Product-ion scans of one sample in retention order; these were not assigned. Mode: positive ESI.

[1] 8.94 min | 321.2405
81.071 [174] | 93.070 [133] |
95.086 [165] | 107.086 [144] |
109.101 [148] | 119.086 [127] |
121.101 [115] | 133.101 [110] |
145.101 [105] | 147.117 [112] |
173.133 [98] | 303.195 [111] |
303.232 [179] | 321.240 [999]

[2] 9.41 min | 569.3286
81.070 [67] | 93.070 [82] |
97.102 [58] | 107.086 [110] |
119.085 [62] | 125.096 [91] |
149.096 [47] | 153.091 [55] |
161.132 [48] | 183.099 [76] |
381.225 [126] | 409.218 [122] |
411.934 [52] | 569.334 [999]

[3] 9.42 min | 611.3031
79.055 [55] | 81.071 [51] |
91.948 [51] | 93.070 [55] |
105.071 [57] | 107.085 [49] |
121.101 [66] | 145.102 [57] |
147.118 [53] | 163.114 [53] |
211.095 [126] | 228.862 [48] |
423.199 [109] | 611.304 [999]

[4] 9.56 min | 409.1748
81.070 [143] | 93.070 [115] |
95.086 [154] | 105.071 [99] |
107.086 [155] | 109.101 [147] |
119.086 [115] | 121.101 [160] |
123.117 [104] | 133.101 [103] |
145.101 [158] | 147.117 [101] |
157.101 [105] | 409.175 [999]

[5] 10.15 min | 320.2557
81.071 [69] | 93.070 [40] |
95.086 [63] | 107.086 [36] |
109.102 [52] | 121.102 [58] |
136.121 [35] | 202.168 [38] |
206.106 [50] | 222.158 [45] |
234.083 [34] | 302.183 [36] |
302.220 [71] | 320.257 [999]

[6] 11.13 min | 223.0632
81.070 [149] | 109.102 [127] |
177.114 [151] | 209.011 [220] |
223.063 [999]

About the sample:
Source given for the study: environmental samples
Acquired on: Q Exactive
Study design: Coastal seawater samples from Algoa Bay, South Africa, collected in 2019, were extracted and profiled by untargeted LC-MS/MS to characterise dissolved organic matter. Runs include DOM samples, Green and Salty sample groups, blanks and pooled QCs.
Preparation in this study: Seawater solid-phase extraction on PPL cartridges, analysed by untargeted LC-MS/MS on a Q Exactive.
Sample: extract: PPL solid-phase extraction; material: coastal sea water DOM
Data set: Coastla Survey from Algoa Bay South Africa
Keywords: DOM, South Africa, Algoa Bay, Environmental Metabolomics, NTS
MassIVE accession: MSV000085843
